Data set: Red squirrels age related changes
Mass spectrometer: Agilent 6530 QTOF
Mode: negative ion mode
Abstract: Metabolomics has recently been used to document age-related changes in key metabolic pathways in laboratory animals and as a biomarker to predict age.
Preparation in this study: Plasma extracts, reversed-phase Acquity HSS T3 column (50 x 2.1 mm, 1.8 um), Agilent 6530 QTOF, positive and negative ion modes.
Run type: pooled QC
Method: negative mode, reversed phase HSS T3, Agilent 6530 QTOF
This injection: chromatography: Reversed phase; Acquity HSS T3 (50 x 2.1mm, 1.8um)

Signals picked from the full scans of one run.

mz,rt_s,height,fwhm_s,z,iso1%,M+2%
584.286,1323,1.8e3,6,-,-,-
534.237,1323,1.7e3,4,-,-,-
102.939,1323,1.3e3,4,-,-,-
118.927,1323,1.3e3,15,-,-,-
460.365,1323,7.9e3,4,-,-,-
450.335,1323,5.6e3,3,-,-,-
101.935,1323,4.7e3,33,-,-,-
452.332,1323,2.6e3,3,-,-,-
438.264,1323,2.3e3,3,-,-,-
977.563,1323,1.6e3,3,-,-,-
981.594,1323,1.4e3,3,1,63,36
568.268,1324,4.5e3,3,1,29,-
134.893,1324,4.2e3,14,-,-,-
498.321,1324,2.4e3,3,1,41,-
600.209,1324,1.8e3,3,1,51,-
146.925,1324,1.4e3,15,-,-,-
407.287,1325,3.7e3,4,1,31,-
389.256,1325,2.5e3,7,-,-,-
164.926,1325,1.5e3,5,-,-,-
311.170,1325,6.1e3,6,-,-,-
279.164,1325,4.2e3,6,1,16,-
469.317,1325,3.9e3,3,1,32,-
552.325,1325,3.4e3,4,1,38,-
136.892,1325,2.0e3,52,-,-,-
335.220,1326,8.6e3,2,1,22,-
271.227,1326,3.3e3,3,-,-,-
128.949,1326,2.3e3,15,-,-,-
357.264,1326,1.9e3,3,-,-,-
403.211,1326,1.4e3,2,-,-,-
832.571,1326,7.3e3,2,1,51,-
700.306,1326,6.0e3,2,1,29,-
435.312,1326,3.0e3,3,1,30,-
694.290,1326,2.8e3,4,-,-,-
768.291,1326,2.0e3,2,-,-,-
351.252,1326,1.9e3,2,1,23,-
636.261,1327,8.9e3,3,1,42,14
365.232,1327,3.2e3,3,-,-,-
269.212,1327,2.7e3,3,-,-,-
816.575,1327,2.0e3,3,1,60,-
486.343,1327,1.9e3,4,-,-,-
840.509,1327,1.6e3,3,-,-,-
868.568,1327,1.5e3,3,-,-,-
401.290,1327,3.9e3,4,1,30,-
967.004,1327,2.2e3,298,-,-,-
621.367,1327,1.5e3,4,-,-,-
213.186,1328,2.7e3,3,-,-,-
383.222,1328,2.4e3,4,-,-,-
227.202,1328,2.0e3,4,-,-,-
699.438,1328,1.3e3,2,-,-,-
955.710,1328,6.2e3,2,-,-,-
621.506,1328,4.1e3,3,1,33,-
701.447,1328,4.0e3,3,-,-,-
382.183,1328,3.9e3,4,-,-,-
399.187,1328,2.7e3,4,-,-,-
403.142,1328,2.2e3,4,-,-,-
703.445,1328,1.8e3,2,-,-,-
447.189,1328,1.7e3,4,-,-,-
842.593,1329,7.3e3,4,1,54,18
386.198,1329,4.4e3,4,-,-,-
566.550,1329,2.4e3,5,-,-,-
279.230,1329,1.8e3,7,-,-,-
335.235,1329,8.8e3,5,1,26,30
798.526,1329,1.4e3,4,-,-,-
479.301,1330,4.5e3,2,-,-,-
528.309,1330,2.6e3,5,1,38,-
674.279,1330,1.9e3,7,-,-,-
410.140,1330,8.4e3,3,1,25,-
953.565,1330,6.8e3,3,1,51,17
977.564,1330,6.3e3,3,1,51,18
576.204,1330,4.3e3,3,-,-,-
602.306,1330,1.4e3,4,-,-,-
657.324,1330,1.4e3,8,-,-,-
568.271,1331,4.1e3,3,-,-,-
295.227,1331,4.0e3,4,-,-,-
249.185,1331,2.9e3,4,-,-,-
431.310,1331,2.4e3,2,-,-,-
441.321,1331,1.6e3,6,-,-,-
469.317,1331,6.9e3,3,1,30,-
544.269,1331,6.7e3,4,-,-,-
490.296,1331,1.7e3,4,-,-,-
577.372,1331,1.4e3,4,-,-,-
480.313,1332,6.2e3,3,-,-,-
626.278,1332,6.2e3,4,1,37,13
451.307,1332,3.9e3,4,-,-,-
351.253,1332,2.9e3,4,-,-,-
225.186,1332,2.9e3,3,-,-,-
947.614,1332,2.2e3,3,1,55,-
670.288,1332,1.4e3,4,-,-,-
366.262,1332,1.3e3,4,-,-,-
602.315,1332,1.3e3,3,-,-,-
844.578,1332,1.5e3,3,1,55,-
455.265,1332,1.3e3,8,1,41,-
333.220,1333,3.0e3,8,1,28,-
546.321,1333,2.1e3,3,1,42,-
305.249,1333,1.9e3,3,-,-,-
868.570,1333,1.4e3,3,-,-,-
213.186,1333,5.1e3,3,1,16,-
257.212,1333,4.5e3,4,-,-,-
375.254,1333,4.0e3,4,1,32,-
622.291,1333,3.5e3,5,1,41,47
700.307,1333,3.1e3,5,-,-,-
342.115,1333,2.3e3,3,-,-,-
595.383,1333,1.4e3,6,-,-,-
464.281,1333,1.4e3,6,-,-,-
331.263,1333,1.4e3,3,-,-,-
433.290,1334,1.8e3,5,-,-,-
281.174,1334,1.6e3,4,-,-,-
119.908,1334,1.9e3,7,-,-,-
662.272,1334,1.5e3,3,1,48,-
118.926,1334,1.4e3,5,-,-,-
192.928,1334,1.3e3,7,-,-,-
882.586,1335,4.4e3,3,1,55,19
381.260,1335,4.3e3,5,1,27,-
134.893,1335,3.8e3,5,1,17,43
174.956,1335,3.7e3,5,-,-,-
163.897,1335,2.3e3,6,-,-,-
319.264,1335,8.2e3,3,1,23,-
580.317,1335,8.2e3,4,1,38,38
385.236,1335,6.7e3,3,-,-,-
658.333,1335,3.8e3,4,-,-,-
369.239,1335,3.3e3,3,1,22,-
128.950,1335,2.4e3,6,-,-,-
908.601,1335,2.3e3,3,1,75,-
887.560,1335,1.7e3,8,1,37,-
681.386,1335,1.5e3,3,-,-,-
512.331,1335,1.4e3,2,-,-,-
399.233,1336,4.5e3,3,-,-,-
117.929,1336,1.9e3,8,-,-,-
98.939,1336,1.8e3,7,-,-,-
397.169,1336,1.3e3,4,-,-,-
313.166,1336,1.2e3,3,-,-,-
502.294,1336,6.1e3,5,-,-,-
598.291,1336,4.8e3,3,1,34,-
676.303,1336,4.5e3,3,-,-,-
666.279,1336,2.2e3,2,-,-,-
593.278,1336,1.4e3,10,-,-,-
110.978,1336,1.4e3,8,-,-,-
411.304,1336,1.4e3,4,-,-,-
612.262,1337,8.4e3,7,1,40,-
577.374,1337,7.1e3,3,-,-,-
614.346,1337,6.3e3,3,1,36,-
792.576,1337,3.3e3,3,1,49,-
426.171,1337,2.6e3,4,-,-,-
670.289,1337,2.2e3,3,1,48,-
834.585,1337,1.8e3,2,-,-,-
487.293,1337,4.9e3,3,1,28,-
409.277,1337,3.9e3,2,1,25,-
461.327,1337,3.0e3,4,1,39,30
511.294,1337,2.3e3,4,-,-,-
629.517,1337,1.3e3,3,-,-,-
445.174,1338,2.3e3,2,-,-,-
661.432,1339,6.0e3,3,1,48,-
343.082,1339,4.4e3,4,1,24,-
447.137,1339,2.6e3,3,-,-,-
255.232,1339,1.6e3,5,-,-,-
449.132,1339,1.3e3,3,-,-,-
645.492,1340,7.1e3,4,1,48,18
631.478,1340,6.4e3,3,1,51,24
271.227,1340,4.5e3,5,-,-,-
428.132,1340,2.2e3,4,-,-,-
703.338,1340,1.7e3,3,-,-,-
327.254,1340,7.3e3,3,1,22,-
295.228,1340,3.5e3,6,1,25,-
520.266,1340,2.7e3,4,1,30,-
820.555,1340,2.1e3,4,1,61,-
973.627,1341,7.8e3,3,1,50,20
275.201,1341,7.2e3,3,1,21,-
844.552,1341,2.9e3,3,1,40,-
806.502,1341,2.4e3,7,1,54,-
389.270,1341,2.3e3,7,1,40,-
466.297,1341,1.6e3,3,-,-,-
997.627,1341,5.8e3,3,1,58,-
598.291,1341,3.4e3,4,-,-,-
593.351,1341,2.4e3,3,-,-,-
413.274,1341,2.1e3,5,-,-,-
342.264,1341,1.5e3,2,-,-,-
688.264,1341,1.4e3,5,-,-,-
424.306,1341,1.4e3,4,-,-,-
600.290,1341,1.3e3,4,-,-,-
467.324,1341,1.2e3,5,-,-,-
676.301,1342,5.9e3,4,1,44,-
423.312,1342,4.4e3,5,-,-,-
365.267,1342,3.1e3,4,1,23,-
319.189,1342,2.5e3,2,-,-,-
380.132,1342,2.4e3,3,-,-,-
597.489,1342,1.6e3,2,1,51,-
353.202,1342,1.5e3,6,-,-,-
399.130,1342,1.3e3,4,-,-,-
460.284,1342,5.4e3,3,-,-,-
662.278,1342,3.4e3,3,1,47,20
648.306,1342,2.5e3,3,-,-,-
163.897,1342,2.2e3,5,-,-,-
800.509,1342,1.8e3,4,1,54,-
313.271,1342,1.7e3,7,-,-,-
856.517,1342,1.5e3,4,1,55,-
588.324,1342,1.4e3,4,-,-,-
738.279,1342,1.4e3,3,-,-,-
850.527,1342,1.3e3,3,-,-,-
424.156,1342,1.2e3,4,-,-,-
578.346,1343,4.9e3,4,1,38,-
409.305,1343,3.9e3,3,1,22,-
325.273,1343,3.5e3,4,1,26,-
570.291,1343,1.9e3,3,-,-,-
145.925,1343,1.5e3,6,-,-,-
447.310,1343,1.4e3,11,1,40,-
744.294,1343,1.3e3,4,-,-,-
367.244,1343,7.0e3,3,-,-,-
682.334,1343,5.6e3,3,1,39,-
381.260,1343,5.3e3,4,1,36,46
369.242,1343,2.8e3,3,1,26,-
174.955,1343,2.4e3,4,-,-,-
407.280,1343,2.3e3,4,-,-,-
119.908,1343,1.9e3,4,-,-,-
375.254,1343,1.7e3,5,-,-,-
433.295,1343,1.6e3,3,-,-,-
146.924,1343,1.6e3,6,-,-,-
136.889,1343,1.5e3,5,-,-,-
102.935,1343,1.5e3,6,-,-,-
686.280,1343,1.5e3,3,-,-,-
550.351,1344,8.9e3,3,-,-,-
451.310,1344,5.5e3,3,-,-,-
624.303,1344,4.2e3,4,-,-,-
239.201,1344,3.6e3,7,-,-,-
373.168,1344,3.0e3,5,-,-,-
594.281,1344,2.4e3,3,-,-,-
341.269,1344,2.1e3,3,-,-,-
241.217,1344,1.3e3,4,-,-,-
473.363,1344,6.4e3,3,1,36,-
173.926,1344,3.5e3,10,-,-,-
129.936,1344,3.2e3,9,-,-,-
639.280,1344,2.8e3,7,-,-,-
134.865,1344,1.6e3,11,-,-,-
692.293,1344,1.3e3,3,-,-,-
826.527,1345,4.9e3,6,1,48,19
463.307,1345,2.4e3,5,-,-,-
714.278,1345,1.6e3,6,-,-,-
570.352,1345,1.4e3,6,-,-,-
462.303,1345,1.3e3,3,-,-,-
400.215,1346,8.8e3,4,1,28,-
399.276,1346,5.4e3,4,-,-,-
281.248,1346,1.9e3,4,-,-,-
654.297,1346,1.5e3,6,-,-,-
385.239,1347,5.0e3,4,-,-,-
395.187,1347,1.3e3,3,-,-,-
638.277,1347,6.4e3,6,-,-,-
409.297,1347,5.3e3,3,1,30,-
957.596,1347,5.2e3,3,1,55,18
578.220,1347,3.3e3,4,-,-,-
946.671,1347,1.5e3,3,1,63,-
832.516,1348,3.2e3,7,1,52,-
987.643,1348,3.2e3,5,1,71,19
321.237,1348,2.7e3,4,-,-,-
696.300,1348,2.2e3,8,-,-,-
764.293,1348,1.3e3,4,-,-,-
297.243,1348,5.7e3,3,1,17,-
702.320,1348,5.2e3,4,1,35,-
624.307,1348,5.2e3,4,-,-,-
339.215,1348,4.3e3,3,1,25,-
792.574,1348,3.0e3,3,1,44,-
354.151,1348,2.4e3,4,-,-,-
770.309,1348,2.0e3,4,-,-,-
467.323,1348,1.9e3,5,-,-,-
536.251,1348,1.5e3,5,-,-,-
593.275,1349,5.7e3,6,-,-,-
299.257,1349,2.1e3,10,-,-,-
136.890,1349,2.0e3,9,-,-,-
692.294,1349,1.9e3,3,1,43,43
322.180,1349,1.5e3,4,-,-,-
548.329,1349,1.5e3,5,-,-,-
863.561,1349,1.3e3,15,-,-,-
748.548,1349,4.7e3,3,1,46,-
313.170,1349,2.8e3,5,-,-,-
357.147,1349,2.7e3,3,-,-,-
117.929,1349,1.9e3,9,-,-,-
816.537,1349,1.8e3,3,-,-,-
520.269,1349,1.3e3,6,-,-,-
327.127,1350,8.7e3,3,-,-,-
356.130,1350,6.1e3,4,-,-,-
582.356,1350,5.6e3,3,1,47,-
273.208,1350,5.5e3,3,1,25,-
346.101,1350,4.8e3,3,-,-,-
375.133,1350,4.4e3,4,1,22,38
379.273,1350,4.4e3,22,-,-,-
477.392,1350,4.3e3,2,-,-,-
538.335,1350,4.2e3,2,-,-,-
606.332,1350,3.5e3,3,-,-,-
328.133,1350,3.2e3,3,-,-,-
285.163,1350,2.6e3,3,-,-,-
514.305,1350,2.4e3,3,1,25,-
539.344,1350,2.4e3,2,-,-,-
414.137,1350,2.3e3,4,-,-,-
365.107,1350,2.1e3,3,-,-,-
348.101,1350,1.9e3,2,-,-,-
344.280,1350,1.5e3,3,-,-,-
764.563,1350,1.5e3,3,-,-,-
334.250,1350,1.3e3,3,-,-,-
736.550,1350,5.9e3,3,1,46,-
559.476,1350,4.3e3,4,1,46,-
400.157,1350,4.2e3,4,1,38,-
804.536,1350,2.1e3,2,-,-,-
607.349,1350,1.8e3,4,-,-,-
597.338,1350,1.3e3,3,-,-,-
391.463,1350,1.3e3,3,-,-,-
581.478,1351,7.7e3,2,-,-,-
573.492,1351,5.2e3,4,1,44,-
439.341,1351,3.5e3,4,1,28,-
653.403,1351,2.0e3,4,-,-,-
945.631,1351,1.8e3,3,-,-,-
814.527,1351,1.2e3,5,-,-,-
612.305,1351,6.3e3,3,-,-,-
640.294,1351,6.2e3,3,1,46,-
690.323,1351,5.5e3,3,1,30,-
626.280,1351,5.4e3,3,-,-,-
494.326,1351,5.4e3,3,1,34,-
850.617,1351,4.8e3,3,1,49,-
363.253,1351,4.2e3,5,1,27,-
820.516,1351,3.5e3,3,1,50,-
758.310,1351,1.6e3,3,-,-,-
415.285,1352,6.1e3,5,1,32,21
975.642,1352,3.5e3,3,1,59,-
614.302,1352,1.8e3,4,-,-,-
435.311,1352,1.7e3,6,-,-,-
900.631,1352,1.6e3,2,1,60,-
534.283,1352,1.4e3,4,-,-,-
173.929,1352,1.4e3,5,-,-,-
369.240,1352,3.8e3,8,-,-,-
499.284,1352,1.9e3,3,-,-,-
489.317,1352,1.5e3,10,-,-,-
449.326,1353,4.1e3,10,1,43,-
409.294,1353,2.9e3,3,-,-,-
728.340,1353,2.5e3,3,-,-,-
532.333,1353,2.2e3,4,-,-,-
517.334,1353,1.4e3,3,-,-,-
438.302,1353,7.4e3,5,-,-,-
516.322,1353,5.5e3,3,-,-,-
425.148,1353,4.9e3,6,1,21,39
406.146,1353,4.4e3,6,-,-,-
645.554,1353,3.6e3,4,1,40,-
650.326,1353,3.1e3,4,1,53,-
459.311,1353,2.5e3,6,1,37,-
518.320,1353,2.1e3,3,-,-,-
570.339,1353,1.8e3,2,-,-,-
417.119,1353,1.8e3,4,-,-,-
438.300,1354,7.4e3,2,-,-,-
786.565,1354,6.5e3,3,1,53,19
758.570,1354,4.9e3,3,1,43,-
664.293,1354,3.2e3,3,-,-,-
415.121,1354,2.0e3,5,-,-,-
960.570,1354,1.6e3,3,-,-,-
325.271,1354,1.5e3,5,-,-,-
134.893,1354,4.8e3,9,-,-,-
647.348,1354,3.8e3,3,1,40,72
403.162,1354,3.2e3,3,-,-,-
431.159,1354,3.2e3,2,-,-,-
798.564,1354,2.9e3,3,1,49,-
713.401,1354,2.7e3,2,1,54,-
692.413,1354,2.4e3,3,-,-,-
422.145,1354,2.3e3,3,1,41,-
481.182,1354,2.2e3,3,1,30,-
706.410,1354,2.2e3,3,-,-,-
812.580,1354,2.1e3,3,1,40,-
128.949,1354,2.0e3,10,-,-,-
405.090,1354,1.9e3,3,-,-,-
132.942,1354,1.9e3,10,-,-,-
946.624,1354,1.4e3,3,-,-,-
403.091,1354,1.3e3,3,-,-,-
772.549,1354,1.3e3,3,-,-,-
471.151,1354,1.3e3,2,-,-,-
325.192,1354,1.3e3,6,-,-,-
413.193,1355,8.8e3,3,1,24,-
555.440,1355,7.7e3,2,1,41,-
877.629,1355,5.5e3,2,-,-,-
265.217,1355,3.2e3,3,-,-,-
871.610,1355,3.1e3,2,1,59,-
464.153,1355,2.9e3,5,1,40,-
697.373,1355,2.6e3,4,-,-,-
957.575,1355,2.0e3,2,-,-,-
405.153,1355,1.5e3,3,-,-,-
373.205,1355,1.5e3,3,-,-,-
487.320,1355,1.3e3,4,-,-,-
750.379,1355,1.2e3,2,-,-,-
893.580,1355,4.7e3,4,1,41,-
914.611,1355,4.3e3,4,1,78,-
696.368,1355,3.2e3,4,-,-,-
936.560,1355,2.6e3,2,-,-,-
858.533,1355,2.3e3,5,-,-,-
457.282,1355,2.2e3,4,1,31,-
928.578,1355,1.4e3,3,1,90,-
926.531,1355,1.3e3,4,-,-,-
450.171,1356,6.3e3,6,1,41,11
659.367,1356,5.2e3,3,-,-,-
297.243,1356,3.6e3,4,1,27,-
641.298,1356,2.3e3,3,-,-,-
865.587,1356,2.7e3,2,1,66,54
985.663,1356,2.6e3,3,1,72,-
580.363,1357,8.0e3,5,1,31,18
704.339,1357,4.7e3,6,-,-,-
834.534,1357,3.6e3,4,1,68,32
633.371,1357,2.2e3,2,-,-,-
614.365,1357,1.6e3,2,-,-,-
